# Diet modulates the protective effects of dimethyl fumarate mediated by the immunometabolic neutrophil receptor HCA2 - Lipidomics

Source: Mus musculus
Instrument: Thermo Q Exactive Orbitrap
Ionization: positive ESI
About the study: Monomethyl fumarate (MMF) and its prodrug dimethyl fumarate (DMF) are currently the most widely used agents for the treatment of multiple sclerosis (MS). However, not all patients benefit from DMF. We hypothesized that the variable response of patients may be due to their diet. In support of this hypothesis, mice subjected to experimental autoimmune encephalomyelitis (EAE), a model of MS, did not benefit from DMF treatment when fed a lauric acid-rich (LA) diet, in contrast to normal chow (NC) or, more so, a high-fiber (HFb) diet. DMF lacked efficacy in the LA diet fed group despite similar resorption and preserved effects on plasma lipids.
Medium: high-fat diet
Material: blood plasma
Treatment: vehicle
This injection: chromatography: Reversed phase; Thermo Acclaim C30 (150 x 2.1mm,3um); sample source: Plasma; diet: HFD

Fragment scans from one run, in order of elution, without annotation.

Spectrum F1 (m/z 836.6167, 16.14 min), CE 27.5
86.097 13,
91.952 26,
146.982 15,
184.074 100,
210.082 5,
249.184 6,
653.604 32,
777.595 13

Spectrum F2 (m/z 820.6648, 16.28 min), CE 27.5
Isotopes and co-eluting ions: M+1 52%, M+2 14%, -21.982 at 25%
91.948 1,
91.954 1,
184.074 2,
640.602 1,
820.666 100

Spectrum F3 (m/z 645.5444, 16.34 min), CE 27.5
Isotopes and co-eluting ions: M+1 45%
57.070 8,
71.086 8,
85.102 4,
86.912 3,
91.950 12,
91.955 3,
156.145 4,
539.940 5,
645.544 100

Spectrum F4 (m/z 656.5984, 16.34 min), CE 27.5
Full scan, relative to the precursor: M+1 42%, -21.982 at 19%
74.987 5,
81.919 5,
91.951 16,
95.080 5,
95.086 9,
95.975 5,
105.882 5,
156.206 6,
183.174 6,
195.053 6,
202.846 6,
260.144 5,
351.434 6,
439.378 14,
452.465 6,
656.597 100

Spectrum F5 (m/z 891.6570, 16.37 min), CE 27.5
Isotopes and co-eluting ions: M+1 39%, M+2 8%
67.036 7,
86.097 14,
91.948 17,
91.954 25,
109.135 9,
146.982 20,
148.037 8,
236.221 10,
240.037 9,
330.203 10,
440.214 11,
489.175 9,
505.485 10,
640.602 100,
764.593 57,
823.669 16

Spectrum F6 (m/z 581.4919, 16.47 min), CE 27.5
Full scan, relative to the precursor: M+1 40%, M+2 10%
91.953 25,
104.014 8,
107.028 7,
241.136 8,
331.366 10,
360.068 10,
581.492 100

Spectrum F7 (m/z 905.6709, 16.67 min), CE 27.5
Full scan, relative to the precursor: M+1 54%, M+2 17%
84.008 2,
86.097 23,
89.947 2,
91.952 9,
93.076 2,
146.982 14,
179.862 2,
184.074 27,
185.078 3,
251.227 2,
368.992 2,
402.326 2,
529.345 2,
654.618 100,
743.958 2,
757.709 2,
778.610 64,
837.683 16

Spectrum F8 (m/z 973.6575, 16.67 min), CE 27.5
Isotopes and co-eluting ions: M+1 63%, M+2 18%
86.097 19,
91.953 25,
146.982 18,
654.619 100,
778.609 68,
837.684 16,
901.947 7,
966.462 7

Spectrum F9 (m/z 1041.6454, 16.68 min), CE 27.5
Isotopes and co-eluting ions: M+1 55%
86.097 21,
91.949 26,
91.955 13,
146.085 8,
146.981 15,
460.100 8,
654.617 100,
778.613 94,
788.885 9,
837.682 48

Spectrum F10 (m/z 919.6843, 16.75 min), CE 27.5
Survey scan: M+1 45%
63.988 4,
86.096 34,
91.949 11,
91.955 9,
146.982 21,
184.074 74,
288.002 5,
315.379 5,
398.747 6,
399.676 6,
609.210 6,
654.618 100,
766.550 6,
778.609 70,
837.677 17

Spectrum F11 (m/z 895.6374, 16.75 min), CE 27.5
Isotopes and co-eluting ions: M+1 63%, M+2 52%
79.995 6,
86.097 27,
91.950 39,
146.982 14,
149.042 7,
184.074 18,
234.044 8,
280.834 8,
309.905 7,
654.618 100,
666.261 7,
778.609 79,
837.682 12

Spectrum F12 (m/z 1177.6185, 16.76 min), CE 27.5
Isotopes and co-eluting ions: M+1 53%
86.097 20,
91.951 71,
185.110 12,
359.992 12,
654.618 97,
778.610 100,
837.688 86,
1101.119 14

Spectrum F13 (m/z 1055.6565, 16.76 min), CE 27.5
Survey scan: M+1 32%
74.906 10,
86.097 18,
91.949 34,
94.112 12,
103.006 11,
128.031 11,
161.796 11,
654.616 100,
778.610 94,
837.675 46

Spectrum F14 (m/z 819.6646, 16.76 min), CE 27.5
86.097 5,
87.100 2,
91.952 6,
104.108 1,
125.000 1,
184.074 100,
185.078 31,
186.078 25,
187.081 8,
188.083 1,
477.945 1

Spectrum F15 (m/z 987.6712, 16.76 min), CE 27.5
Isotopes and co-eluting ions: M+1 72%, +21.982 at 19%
86.097 16,
91.949 18,
91.955 18,
96.900 9,
146.982 15,
345.957 9,
387.714 9,
654.617 100,
773.731 9,
778.616 56,
779.598 9,
837.680 20,
883.974 8

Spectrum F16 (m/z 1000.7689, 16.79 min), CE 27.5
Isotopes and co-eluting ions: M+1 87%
71.086 50,
86.041 22,
91.950 100,
116.857 23,
429.445 26,
641.590 50,
846.845 29

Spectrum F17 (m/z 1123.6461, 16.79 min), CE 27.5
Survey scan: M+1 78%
86.097 28,
91.953 60,
309.278 22,
497.953 19,
654.619 97,
778.612 100,
837.680 48

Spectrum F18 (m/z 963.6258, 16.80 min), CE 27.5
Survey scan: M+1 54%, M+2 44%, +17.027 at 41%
86.097 24,
89.125 11,
91.949 25,
91.954 19,
146.982 14,
184.074 28,
293.012 13,
302.716 13,
565.552 13,
595.914 14,
599.054 13,
654.618 100,
778.616 93,
779.436 12,
837.693 24,
895.656 15,
915.382 16

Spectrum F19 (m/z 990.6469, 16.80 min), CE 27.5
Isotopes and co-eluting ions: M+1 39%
86.097 25,
91.014 24,
91.949 46,
146.983 30,
175.997 19,
309.280 26,
371.807 24,
565.883 23,
623.551 24,
654.630 100,
778.604 88,
837.690 37,
854.600 32,
882.943 26,
923.125 23,
970.873 24

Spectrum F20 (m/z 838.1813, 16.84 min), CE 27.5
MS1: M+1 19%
70.996 2,
71.073 2,
74.932 2,
86.097 35,
91.950 7,
101.931 2,
102.114 2,
116.022 2,
135.939 2,
142.839 2,
146.982 35,
262.287 2,
298.879 2,
600.474 2,
614.621 3,
654.618 100,
655.622 39,
778.611 31,
779.615 14

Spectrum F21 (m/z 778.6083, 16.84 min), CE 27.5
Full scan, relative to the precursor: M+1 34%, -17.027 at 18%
82.069 8,
91.948 30,
91.955 29,
118.981 9,
146.982 41,
184.073 16,
509.546 11,
654.620 100,
707.239 10,
770.777 9

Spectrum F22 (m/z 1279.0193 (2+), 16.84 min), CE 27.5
196.198 2,
272.947 3,
282.336 3,
295.622 3,
306.314 3,
445.474 3,
522.012 4,
566.752 3,
654.618 85,
655.620 24,
767.467 4,
778.610 100,
779.610 26,
780.622 4,
837.685 66,
838.692 22,
939.259 4,
1156.545 4,
2187.005 4

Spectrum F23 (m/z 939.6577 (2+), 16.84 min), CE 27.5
172.474 50,
262.049 65,
295.986 70,
304.658 68,
469.248 93,
738.840 84,
746.458 100,
875.563 99

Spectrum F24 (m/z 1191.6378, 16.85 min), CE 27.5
86.097 37,
91.948 41,
91.954 59,
159.965 26,
327.029 23,
474.532 21,
603.534 84,
654.617 75,
726.704 24,
778.603 100,
837.676 78

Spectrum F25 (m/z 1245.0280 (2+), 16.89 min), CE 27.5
177.778 3,
190.008 3,
252.496 4,
273.134 4,
281.840 3,
343.604 5,
564.516 5,
588.821 5,
654.618 77,
655.625 15,
778.611 100,
779.613 24,
828.557 5,
837.684 65,
838.691 16,
1038.230 5,
1058.848 5,
2037.061 6

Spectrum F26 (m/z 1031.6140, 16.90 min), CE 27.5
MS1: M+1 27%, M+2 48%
83.959 16,
91.953 100,
141.163 22,
178.179 17,
269.008 17,
293.038 24,
508.860 19,
584.287 21,
654.614 92,
778.606 69,
837.680 34

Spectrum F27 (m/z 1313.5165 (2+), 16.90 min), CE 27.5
219.670 10,
229.766 12,
259.854 10,
277.005 10,
327.402 11,
413.053 12,
507.093 11,
533.106 11,
654.619 67,
655.626 23,
681.608 13,
778.613 63,
779.614 25,
837.686 100,
1077.684 14,
1327.083 17,
1402.577 14,
1426.441 16

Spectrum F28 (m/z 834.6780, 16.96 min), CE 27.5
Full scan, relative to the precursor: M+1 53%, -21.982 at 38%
91.949 1,
184.075 1,
654.618 1,
834.682 100

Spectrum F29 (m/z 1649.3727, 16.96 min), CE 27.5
114.627 3,
120.881 4,
129.690 5,
146.982 12,
182.186 5,
201.594 5,
273.248 6,
303.477 6,
384.164 6,
405.182 7,
654.618 100,
655.620 55,
778.611 73,
779.615 47,
835.686 10,
837.686 35,
838.681 16,
1009.390 9,
1046.309 8,
1308.221 8

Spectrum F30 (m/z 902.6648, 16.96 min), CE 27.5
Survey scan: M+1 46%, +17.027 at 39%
73.039 10,
91.948 23,
91.954 21,
184.075 22,
246.137 12,
364.723 12,
686.890 13,
747.453 14,
834.679 100

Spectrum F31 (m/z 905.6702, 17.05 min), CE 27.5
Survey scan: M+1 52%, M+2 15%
80.934 2,
86.097 23,
91.949 6,
91.955 5,
104.127 3,
145.980 3,
146.982 12,
149.899 4,
184.074 26,
185.078 4,
654.511 5,
654.619 100,
778.612 69,
837.683 14

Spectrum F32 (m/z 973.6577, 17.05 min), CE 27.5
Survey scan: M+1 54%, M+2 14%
86.097 28,
91.952 44,
115.994 9,
134.894 9,
146.982 14,
234.201 8,
391.983 9,
484.776 9,
516.516 8,
654.617 100,
778.614 63,
837.680 22,
960.536 10

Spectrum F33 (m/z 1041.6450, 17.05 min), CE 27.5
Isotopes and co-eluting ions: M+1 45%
79.909 9,
86.097 24,
91.952 53,
108.953 12,
303.854 12,
396.017 12,
654.617 83,
769.980 13,
778.610 100,
837.677 38

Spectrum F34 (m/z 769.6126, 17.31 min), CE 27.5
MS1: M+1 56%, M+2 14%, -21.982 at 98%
91.950 8,
241.759 2,
272.200 2,
279.804 2,
695.741 3,
763.517 2,
769.613 100

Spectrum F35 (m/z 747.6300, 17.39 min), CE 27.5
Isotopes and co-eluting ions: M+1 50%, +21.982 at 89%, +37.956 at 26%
91.949 29,
91.954 32,
228.842 14,
233.118 100,
299.263 14

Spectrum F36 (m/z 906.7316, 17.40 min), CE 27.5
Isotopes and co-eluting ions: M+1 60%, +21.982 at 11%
82.083 5,
91.948 11,
91.954 17,
96.125 5,
184.074 100,
655.619 14,
779.606 11

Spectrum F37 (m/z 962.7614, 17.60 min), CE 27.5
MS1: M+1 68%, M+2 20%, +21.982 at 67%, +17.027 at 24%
91.950 19,
255.127 3,
282.280 100,
516.658 5,
661.188 5,
936.845 5

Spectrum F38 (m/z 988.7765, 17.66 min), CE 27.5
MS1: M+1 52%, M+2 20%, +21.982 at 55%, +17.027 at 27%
91.949 21,
135.955 7,
226.954 10,
282.280 100,
308.295 23,
362.017 8,
596.875 7,
657.656 8

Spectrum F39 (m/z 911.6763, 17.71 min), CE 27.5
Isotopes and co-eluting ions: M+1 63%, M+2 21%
64.007 5,
91.950 28,
204.832 7,
289.178 100,
330.269 7,
461.432 9,
607.435 16,
631.429 12,
911.679 66

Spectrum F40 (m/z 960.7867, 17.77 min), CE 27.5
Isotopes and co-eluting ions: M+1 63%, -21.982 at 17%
69.039 4,
105.877 4,
139.089 5,
593.706 5,
960.786 100
